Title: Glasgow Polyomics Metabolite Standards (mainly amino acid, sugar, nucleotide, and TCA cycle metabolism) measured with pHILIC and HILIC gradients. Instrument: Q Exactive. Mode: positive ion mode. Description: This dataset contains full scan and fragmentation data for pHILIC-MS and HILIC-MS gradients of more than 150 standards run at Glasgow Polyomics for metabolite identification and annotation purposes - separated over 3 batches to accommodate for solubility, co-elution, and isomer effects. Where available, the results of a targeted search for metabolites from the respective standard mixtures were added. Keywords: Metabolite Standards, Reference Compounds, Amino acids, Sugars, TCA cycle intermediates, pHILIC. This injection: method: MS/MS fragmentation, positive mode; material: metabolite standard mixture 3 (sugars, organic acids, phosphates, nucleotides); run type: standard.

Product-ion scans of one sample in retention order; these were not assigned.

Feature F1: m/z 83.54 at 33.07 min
"ProductMz","I"
"56.050","1.000"
"53.003","0.312"
"69.769","0.221"
"55.055","0.196"
"58.465","0.184"
"58.882","0.181"
"51.552","0.175"
"60.227","0.175"
"58.637","0.174"
"50.504","0.158"
"54.221","0.156"
"51.258","0.154"

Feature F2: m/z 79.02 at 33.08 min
"ProductMz","I"
"63.998","1.000"
"79.021","0.769"
"61.011","0.235"
"62.019","0.077"

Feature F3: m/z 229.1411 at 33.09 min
"ProductMz","I"
"229.141","1.000"
"155.022","0.357"
"137.012","0.328"
"165.007","0.289"
"55.935","0.121"
"90.948","0.119"
"183.017","0.116"
"79.021","0.114"
"72.937","0.100"
"105.003","0.060"
"61.011","0.054"
"139.999","0.053"
"108.958","0.029"
"121.988","0.028"
"55.055","0.024"
"178.038","0.020"
"188.022","0.020"
"56.943","0.018"
"59.930","0.017"
"131.974","0.015"
"123.945","0.015"

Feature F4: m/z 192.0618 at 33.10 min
"ProductMz","I"
"128.019","1.000"
"105.003","0.996"
"100.024","0.518"
"123.014","0.461"
"146.030","0.411"
"118.035","0.385"
"86.993","0.215"
"151.035","0.121"
"72.937","0.066"
"61.011","0.065"
"68.982","0.052"
"90.948","0.047"
"64.927","0.045"

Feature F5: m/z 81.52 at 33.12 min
"ProductMz","I"
"65.994","1.000"
"63.007","0.225"
"64.014","0.068"
"64.986","0.042"

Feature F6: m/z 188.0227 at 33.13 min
"ProductMz","I"
"137.012","1.000"
"155.022","0.908"
"165.007","0.489"
"79.021","0.385"
"105.003","0.168"
"121.988","0.167"
"183.017","0.158"
"139.999","0.157"
"72.937","0.154"
"90.948","0.150"
"61.011","0.094"
"188.023","0.086"
"64.927","0.079"
"123.014","0.078"
"160.028","0.067"
"56.943","0.066"
"55.935","0.060"
"77.008","0.060"
"108.958","0.052"
"178.038","0.051"
"86.993","0.043"

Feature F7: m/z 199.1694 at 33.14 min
"ProductMz","I"
"69.070","1.000"
"111.117","0.342"
"55.055","0.200"
"53.003","0.128"
"97.008","0.070"

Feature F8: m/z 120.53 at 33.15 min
"ProductMz","I"
"79.021","1.000"
"63.998","0.584"
"56.965","0.187"
"61.011","0.132"
"95.009","0.125"
"86.004","0.106"
"62.990","0.076"
"80.025","0.056"

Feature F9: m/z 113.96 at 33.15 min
"ProductMz","I"
"71.029","1.000"
"80.034","0.496"
"100.024","0.175"

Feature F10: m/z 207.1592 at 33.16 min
"ProductMz","I"
"89.060","1.000"
"57.070","0.622"
"55.055","0.296"
"101.096","0.141"
"107.070","0.114"
"83.086","0.076"
"53.003","0.073"
"133.086","0.049"
"130.086","0.046"
"155.022","0.046"

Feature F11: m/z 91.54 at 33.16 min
"ProductMz","I"
"65.039","1.000"
"56.965","0.129"
"62.990","0.100"
"78.013","0.091"
"80.034","0.080"
"66.042","0.075"
"58.961","0.074"
"74.101","0.047"

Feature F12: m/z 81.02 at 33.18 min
"ProductMz","I"
"65.994","1.000"
"81.017","0.833"
"63.007","0.242"
"64.014","0.070"
"64.986","0.043"
